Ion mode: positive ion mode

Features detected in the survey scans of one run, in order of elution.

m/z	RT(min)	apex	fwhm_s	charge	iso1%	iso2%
143.039	0.94	5.3e1	5	-	-	-
249.041	0.94	4.7e1	4	-	-	-
577.098	0.94	3.8e1	3	-	-	-
839.132	0.94	3.6e1	3	-	-	-
219.105	0.94	3.6e1	2	-	-	-
230.997	0.95	7.5e1	13	-	-	-
130.090	0.96	1.7e2	3	-	-	-
778.069	0.96	7.9e1	5	1	43	-
277.037	0.98	1.3e2	6	-	-	-
460.205	0.98	3.9e1	4	-	-	-
118.090	0.99	9.8e1	6	-	-	-
756.074	1.00	6.5e1	6	-	-	-
437.955	1.01	7.4e1	8	-	-	-
437.959	1.02	6.9e1	5	-	-	-
757.075	1.02	3.7e1	5	-	-	-
620.003	1.07	4.4e1	6	-	-	-
333.005	1.11	1.1e2	5	-	-	-
157.018	1.11	4.0e1	3	-	-	-
148.068	1.11	3.6e1	9	-	-	-
113.969	1.12	5.4e1	11	-	-	-
233.065	1.14	3.8e1	12	-	-	-
705.080	1.15	9.2e1	8	1	32	-
189.046	1.15	4.1e1	16	-	-	-
310.099	1.17	9.8e1	9	-	-	-
320.040	1.17	5.7e1	6	-	-	-
620.007	1.17	4.9e1	4	-	-	-
346.051	1.17	3.6e1	9	-	-	-
721.046	1.17	3.6e1	8	-	-	-
335.004	1.17	3.5e1	4	-	-	-
677.074	1.18	4.1e1	3	-	-	-
340.085	1.18	4.2e1	7	-	-	-
693.043	1.19	4.2e1	9	-	-	-
141.022	1.22	1.1e2	5	-	-	-
177.046	1.22	1.0e2	3	-	-	-
229.958	1.22	5.4e1	4	-	-	-
319.055	1.23	4.6e1	5	-	-	-
118.090	1.30	1.7e2	3	1	11	-
348.076	1.30	6.4e1	2	-	-	-
277.040	1.31	8.8e1	12	-	-	-
280.094	1.31	7.1e1	12	-	-	-
435.960	1.33	3.6e1	8	-	-	-
124.043	1.33	3.5e1	3	-	-	-
334.009	1.35	1.4e2	21	-	-	-
413.969	1.36	5.2e1	5	-	-	-
113.968	1.37	6.5e1	22	-	-	-
128.955	1.38	3.5e1	13	-	-	-
133.037	1.40	9.7e1	5	1	10	-
158.968	1.40	6.8e1	21	-	-	-
162.027	1.41	8.5e1	8	-	-	-
340.086	1.42	7.8e1	9	-	-	-
251.077	1.42	7.0e1	8	-	-	-
721.053	1.42	4.9e1	7	-	-	-
280.094	1.42	4.1e1	3	-	-	-
104.056	1.42	3.8e1	4	-	-	-
478.032	1.42	3.6e1	6	-	-	-
150.064	1.43	1.5e2	6	1	15	-
233.064	1.44	1.1e2	6	1	13	-
162.029	1.44	9.1e1	3	-	-	-
721.043	1.44	5.5e1	8	-	-	-
615.177	1.45	4.8e1	5	-	-	-
705.085	1.45	1.2e2	9	1	30	36
233.066	1.45	1.2e2	5	-	-	-
1080.078	1.48	4.5e1	8	-	-	-
482.110	1.49	7.6e1	9	-	-	-
415.967	1.51	3.9e1	13	1	18	-
362.972	1.52	5.0e1	6	-	-	-
129.024	1.53	3.7e1	6	-	-	-
415.970	1.55	5.0e1	11	-	-	-
413.965	1.56	1.0e2	13	-	-	-
320.045	1.57	5.0e1	8	-	-	-
677.075	1.58	1.1e2	8	-	-	-
397.996	1.58	5.8e1	7	-	-	-
693.038	1.60	1.3e2	8	1	39	53
1052.069	1.60	9.3e1	6	1	41	58
661.102	1.60	3.7e1	6	-	-	-
336.011	1.60	3.7e1	6	-	-	-
450.032	1.60	3.6e1	5	-	-	-
719.078	1.61	5.0e1	5	-	-	-
640.131	1.61	4.4e1	7	-	-	-
360.047	1.62	1.5e2	5	-	-	-
576.015	1.62	9.6e1	9	-	-	-
302.071	1.62	3.8e1	5	-	-	-
287.975	1.62	1.1e2	8	-	-	-
281.094	1.62	6.7e1	5	-	-	-
454.994	1.62	4.1e1	14	-	-	-
335.008	1.64	4.5e1	10	-	-	-
316.000	1.64	3.6e1	7	-	-	-
304.050	1.65	9.4e1	15	-	-	-
130.055	1.66	9.4e1	15	-	-	-
228.975	1.68	8.3e1	6	-	-	-
211.969	1.68	7.6e1	4	-	-	-
326.972	1.68	4.9e1	4	-	-	-
308.097	1.69	3.9e1	6	-	-	-
228.972	1.70	7.4e1	5	-	-	-
228.013	1.70	3.8e1	7	-	-	-
277.072	1.78	3.9e1	4	-	-	-
141.964	1.79	1.4e2	100	-	-	-
173.144	1.82	4.1e1	4	-	-	-
309.035	1.84	4.8e1	3	-	-	-
322.115	1.85	4.5e1	3	-	-	-
346.056	1.85	3.5e1	4	-	-	-
355.080	1.87	8.4e1	4	-	-	-
182.087	1.88	1.5e2	4	-	-	-
308.089	1.88	1.4e2	4	-	-	-
165.060	1.88	8.4e1	4	-	-	-
538.134	1.88	5.1e1	4	-	-	-
484.118	1.89	1.5e2	4	1	22	-
136.082	1.89	5.0e1	3	-	-	-
166.078	1.89	4.9e1	3	-	-	-
186.964	1.94	4.7e1	14	-	-	-
414.169	1.95	5.6e1	3	-	-	-
241.159	1.95	3.8e1	9	-	-	-
138.097	2.00	5.5e1	4	-	-	-
473.218	2.01	6.9e1	4	-	-	-
186.966	2.01	5.0e1	10	-	-	-
412.160	2.01	3.5e1	3	-	-	-
164.080	2.03	9.3e1	3	-	-	-
116.075	2.03	7.2e1	4	-	-	-
180.075	2.04	4.2e1	3	-	-	-
128.957	2.10	6.6e1	24	-	-	-
342.146	2.17	1.0e2	4	-	-	-
124.044	2.18	1.4e2	3	-	-	-
128.958	2.21	5.8e1	4	-	-	-
186.961	2.22	5.4e1	5	-	-	-
319.058	2.23	3.6e1	4	-	-	-
347.019	2.24	5.5e1	5	-	-	-
427.978	2.24	5.2e1	3	-	-	-
132.053	2.25	6.7e1	4	1	17	-
282.160	2.26	3.5e1	4	-	-	-
233.990	2.27	3.8e1	2	-	-	-
323.070	2.27	5.2e1	3	2	33	-
186.965	2.31	5.6e1	14	-	-	-
146.066	2.36	1.1e2	3	-	-	-
403.125	2.37	4.1e1	3	-	-	-
180.072	2.39	1.5e2	3	-	-	-
211.087	2.41	9.7e1	3	-	-	-
192.072	2.42	1.5e2	2	-	-	-
358.006	2.44	7.0e1	3	-	-	-
343.048	2.44	3.6e1	3	-	-	-
359.007	2.44	4.6e1	3	-	-	-
186.962	2.49	6.5e1	20	-	-	-
127.043	2.52	8.5e1	3	-	-	-
381.008	2.52	4.7e1	3	-	-	-
328.084	2.52	3.9e1	4	-	-	-
342.008	2.52	3.6e1	2	-	-	-
461.965	2.53	5.3e1	3	-	-	-
310.087	2.54	7.0e1	4	-	-	-
149.065	2.55	3.5e1	3	-	-	-
167.097	2.56	1.3e2	3	-	-	-
121.089	2.56	7.9e1	2	-	-	-
131.054	2.56	4.5e1	2	-	-	-
130.013	2.60	4.4e1	48	-	-	-
384.118	2.63	7.1e1	3	-	-	-
358.094	2.64	1.2e2	4	-	-	-
158.087	2.64	1.1e2	5	-	-	-
365.193	2.64	3.5e1	4	-	-	-
220.123	2.70	1.3e2	3	-	-	-
282.987	2.74	5.7e1	4	-	-	-
283.080	2.81	7.2e1	3	-	-	-
174.976	2.82	5.9e1	3	-	-	-
314.017	2.82	5.6e1	3	-	-	-
355.115	2.85	5.0e1	2	-	-	-
319.136	2.88	4.8e1	2	-	-	-
192.147	2.90	1.6e2	2	-	-	-
285.000	2.97	5.9e1	3	-	-	-
239.153	3.03	3.8e1	5	-	-	-
130.013	3.08	5.6e1	37	-	-	-
158.009	3.10	1.2e2	87	-	-	-
334.040	3.15	1.1e2	4	-	-	-
117.095	3.15	5.7e1	2	-	-	-
250.152	3.15	1.3e2	2	-	-	-
339.996	3.18	5.6e1	3	-	-	-
155.037	3.19	4.1e1	3	-	-	-
154.991	3.20	3.5e1	4	-	-	-
186.964	3.29	7.2e1	21	-	-	-
393.077	3.32	9.2e1	4	1	14	-
504.991	3.32	8.7e1	3	-	-	-
352.094	3.32	3.9e1	4	-	-	-
423.039	3.33	8.1e1	5	-	-	-
449.072	3.33	7.2e1	3	-	-	-
737.215	3.33	6.9e1	2	-	-	-
950.050	3.33	5.7e1	4	-	-	-
391.102	3.33	5.0e1	3	-	-	-
189.056	3.33	4.6e1	3	-	-	-
665.038	3.33	4.1e1	3	-	-	-
407.072	3.33	3.8e1	4	-	-	-
254.112	3.34	1.6e2	3	-	-	-
184.121	3.34	1.3e2	3	-	-	-
239.054	3.34	6.1e1	3	-	-	-
996.086	3.34	5.6e1	3	-	-	-
942.177	3.34	5.4e1	3	-	-	-
185.127	3.34	4.9e1	3	-	-	-
401.104	3.34	4.6e1	2	-	-	-
865.213	3.34	3.8e1	2	-	-	-
548.037	3.35	1.5e2	4	1	34	-
253.119	3.35	1.4e2	3	-	-	-
467.078	3.35	1.1e2	4	-	-	-
550.044	3.35	5.1e1	3	-	-	-
130.012	3.37	4.3e1	5	-	-	-
130.014	3.38	4.0e1	4	-	-	-
442.025	3.40	8.1e1	4	-	-	-
891.136	3.40	3.6e1	2	-	-	-
139.042	3.41	4.8e1	3	-	-	-
513.063	3.41	4.7e1	2	-	-	-
440.047	3.42	1.0e2	3	-	-	-
404.160	3.42	8.9e1	2	-	-	-
354.009	3.42	5.4e1	3	-	-	-
102.018	3.44	5.1e1	9	-	-	-
903.270	3.47	6.4e1	4	1	40	-
310.149	3.48	4.6e1	3	-	-	-
457.114	3.51	4.5e1	3	-	-	-
369.125	3.53	1.0e2	3	-	-	-
154.987	3.53	4.2e1	7	-	-	-
757.219	3.54	9.0e1	3	-	-	-
102.020	3.54	5.4e1	8	-	-	-
141.965	3.55	9.0e1	51	-	-	-
130.012	3.60	5.2e1	10	-	-	-
369.122	3.67	1.2e2	4	-	-	-
207.070	3.71	4.7e1	8	-	-	-
130.014	3.71	4.7e1	14	-	-	-
597.170	3.72	4.2e1	3	-	-	-
440.154	3.73	1.6e2	3	-	-	-
422.141	3.73	9.5e1	3	1	25	-
649.086	3.73	6.2e1	3	1	33	-
794.130	3.73	5.3e1	3	-	-	-
795.149	3.73	5.0e1	2	-	-	-
154.996	3.73	3.6e1	8	-	-	-
836.159	3.73	3.5e1	3	-	-	-
102.017	3.74	5.0e1	15	-	-	-
369.118	3.75	9.8e1	8	-	-	-
186.962	3.77	7.2e1	29	-	-	-
175.045	3.81	9.1e1	4	-	-	-
602.098	3.81	7.7e1	3	-	-	-
174.976	3.81	7.5e1	4	-	-	-
349.079	3.81	4.5e1	4	-	-	-
673.124	3.82	1.6e2	3	1	33	-
409.116	3.82	1.4e2	3	-	-	-
800.703	3.82	1.0e2	2	2	93	-
378.030	3.82	1.0e2	3	-	-	-
209.077	3.82	9.6e1	3	-	-	-
414.086	3.82	8.7e1	4	-	-	-
233.092	3.82	6.2e1	3	-	-	-
599.151	3.82	6.1e1	4	-	-	-
373.123	3.82	5.7e1	3	-	-	-
482.058	3.82	5.3e1	3	-	-	-
1060.245	3.82	4.4e1	2	-	-	-
328.037	3.82	4.1e1	4	-	-	-
487.058	3.83	1.4e2	4	1	26	-
921.123	3.84	1.1e2	3	-	-	-
381.115	3.85	4.6e1	4	-	-	-
452.039	3.86	1.0e2	3	-	-	-
595.166	3.86	9.3e1	3	-	-	-
382.103	3.86	6.5e1	2	-	-	-
385.119	3.86	4.9e1	2	-	-	-
1010.054	3.86	4.6e1	2	-	-	-
403.126	3.86	4.9e1	4	-	-	-
355.185	3.91	9.7e1	2	-	-	-
441.053	3.96	9.9e1	3	1	30	-
440.044	3.97	1.5e2	3	-	-	-
425.090	3.97	1.1e2	3	-	-	-
810.134	3.97	1.1e2	4	-	-	-
409.117	3.97	9.3e1	2	-	-	-
411.092	3.97	8.9e1	3	-	-	-
611.161	3.97	8.8e1	3	-	-	-
418.176	3.97	7.8e1	3	1	22	-
224.072	3.97	7.8e1	4	-	-	-
1257.347	4.00	8.5e1	3	-	-	-
843.325	4.00	4.5e1	3	-	-	-
225.155	4.01	7.1e1	4	-	-	-
189.132	4.01	5.5e1	3	-	-	-
209.158	4.01	4.0e1	2	-	-	-
163.119	4.01	3.8e1	2	-	-	-
135.123	4.02	3.5e1	3	-	-	-
186.965	4.03	6.3e1	3	-	-	-
110.021	4.03	3.5e1	20	-	-	-
787.221	4.05	9.0e1	3	-	-	-
1181.285	4.14	3.9e1	4	-	-	-
424.012	4.14	3.5e1	4	-	-	-
698.632	4.15	4.8e1	3	2	108	-
207.073	4.16	5.8e1	7	1	14	-
193.056	4.17	8.0e1	3	-	-	-
154.995	4.17	4.4e1	11	-	-	-
353.173	4.19	8.3e1	3	-	-	-
335.166	4.19	4.8e1	3	-	-	-
154.992	4.19	4.7e1	5	-	-	-
186.962	4.22	7.5e1	17	-	-	-
130.013	4.22	6.2e1	26	-	-	-
476.310	4.22	4.7e1	3	-	-	-
433.114	4.25	1.6e2	3	1	28	-
162.061	4.25	8.0e1	3	-	-	-
340.164	4.26	1.2e2	5	-	-	-
417.073	4.26	7.9e1	3	-	-	-
127.042	4.26	7.8e1	4	-	-	-
698.170	4.26	5.2e1	2	-	-	-
231.057	4.27	7.1e1	4	-	-	-
376.045	4.27	5.3e1	2	-	-	-
340.168	4.28	9.4e1	4	-	-	-
449.110	4.29	1.0e2	2	-	-	-
182.978	4.30	3.9e1	6	-	-	-
207.145	4.30	3.6e1	4	-	-	-
237.198	4.34	9.4e1	3	-	-	-
111.023	4.36	5.7e1	33	-	-	-
772.258	4.36	5.4e1	3	-	-	-
575.174	4.36	1.6e2	4	1	33	-
741.225	4.36	1.3e2	3	-	-	-
315.140	4.37	4.2e1	3	-	-	-
510.161	4.38	1.4e2	3	1	31	-
186.964	4.38	7.2e1	5	-	-	-
113.968	4.40	1.4e2	91	1	10	15
443.299	4.41	1.1e2	3	-	-	-
111.987	4.41	3.8e1	19	-	-	-
512.203	4.41	7.8e1	3	-	-	-
118.037	4.43	7.4e1	3	-	-	-
452.038	4.43	5.7e1	4	-	-	-
130.070	4.44	1.0e2	3	-	-	-
240.077	4.44	7.6e1	3	-	-	-
479.077	4.44	4.3e1	3	-	-	-
219.066	4.44	3.5e1	3	-	-	-
421.017	4.45	6.2e1	4	-	-	-
441.182	4.46	5.8e1	3	-	-	-
815.329	4.46	5.4e1	3	-	-	-
512.212	4.47	5.1e1	2	-	-	-
154.996	4.48	4.0e1	6	-	-	-
102.017	4.51	5.4e1	48	-	-	-
154.992	4.52	4.2e1	4	-	-	-
741.226	4.53	7.8e1	3	-	-	-
208.143	4.54	3.5e1	3	-	-	-
440.118	4.55	1.2e2	3	-	-	-
165.133	4.55	5.5e1	3	-	-	-
225.154	4.56	9.6e1	4	-	-	-
575.182	4.56	3.8e1	3	-	-	-
158.008	4.57	1.3e2	63	-	-	-
632.082	4.59	1.2e2	4	1	38	8
528.060	4.59	1.1e2	4	-	-	-
674.117	4.59	9.8e1	3	-	-	-
569.085	4.59	4.4e1	3	1	33	-
582.192	4.60	6.2e1	4	-	-	-
141.964	4.62	8.8e1	34	1	13	-
520.191	4.64	4.1e1	2	-	-	-
323.132	4.64	3.7e1	3	-	-	-
540.242	4.68	4.3e1	2	-	-	-
219.107	4.68	1.0e2	3	-	-	-
783.309	4.70	7.0e1	3	-	-	-
512.210	4.72	4.4e1	4	-	-	-
237.117	4.74	8.6e1	4	-	-	-
102.019	4.75	4.6e1	11	-	-	-
111.986	4.75	3.7e1	11	-	-	-
343.124	4.77	3.6e1	3	-	-	-
355.120	4.78	4.9e1	3	1	27	-
325.108	4.78	4.4e1	5	-	-	-
472.069	4.79	1.7e2	3	-	-	-
450.201	4.79	1.4e2	4	1	23	-
155.076	4.79	1.3e2	3	-	-	-
473.076	4.79	9.7e1	3	-	-	-
158.009	4.79	9.2e1	10	-	-	-
257.108	4.79	8.5e1	4	-	-	-
123.049	4.79	6.3e1	3	-	-	-
464.209	4.79	6.2e1	3	-	-	-
454.059	4.79	4.5e1	4	-	-	-
419.159	4.79	3.5e1	4	-	-	-
458.119	4.79	3.5e1	4	-	-	-
433.114	4.85	5.0e1	5	-	-	-
353.176	4.85	3.5e1	2	-	-	-
967.346	4.85	3.6e1	4	-	-	-
350.015	4.86	1.4e2	5	-	-	-
739.087	4.86	8.0e1	4	-	-	-
412.015	4.86	7.3e1	6	-	-	-
719.108	4.87	1.5e2	3	-	-	-
1414.234	4.87	1.4e2	3	-	-	-
700.149	4.87	1.3e2	3	-	-	-
363.073	4.87	1.3e2	4	1	25	-
682.158	4.87	8.7e1	4	1	38	-
619.075	4.87	8.5e1	3	-	-	-
531.112	4.87	7.5e1	3	-	-	-
720.122	4.87	5.8e1	4	-	-	-
1399.227	4.87	5.3e1	3	-	-	-
391.067	4.87	5.2e1	3	-	-	-
1021.237	4.87	5.2e1	3	-	-	-
664.136	4.87	5.1e1	4	-	-	-
1070.178	4.87	4.2e1	4	-	-	-
602.070	4.87	4.1e1	3	-	-	-
499.078	4.87	3.8e1	3	-	-	-
436.036	4.88	1.6e2	4	-	-	-
633.109	4.88	1.4e2	3	1	36	-
680.158	4.88	1.3e2	3	-	-	-
379.047	4.88	1.2e2	4	-	-	-
1073.162	4.88	1.2e2	3	-	-	-
1059.145	4.88	1.1e2	3	-	-	-
527.101	4.88	9.8e1	4	-	-	-
1413.227	4.88	8.8e1	3	-	-	-
665.129	4.88	8.1e1	4	-	-	-
1038.264	4.88	7.9e1	3	-	-	-
331.122	4.88	7.5e1	5	-	-	-
373.089	4.88	7.3e1	4	-	-	-
412.010	4.88	7.0e1	5	-	-	-
533.129	4.88	7.0e1	3	-	-	-
988.201	4.88	6.4e1	2	-	-	-
663.123	4.88	6.2e1	4	-	-	-
733.089	4.88	6.1e1	4	-	-	-
326.068	4.88	5.9e1	7	-	-	-
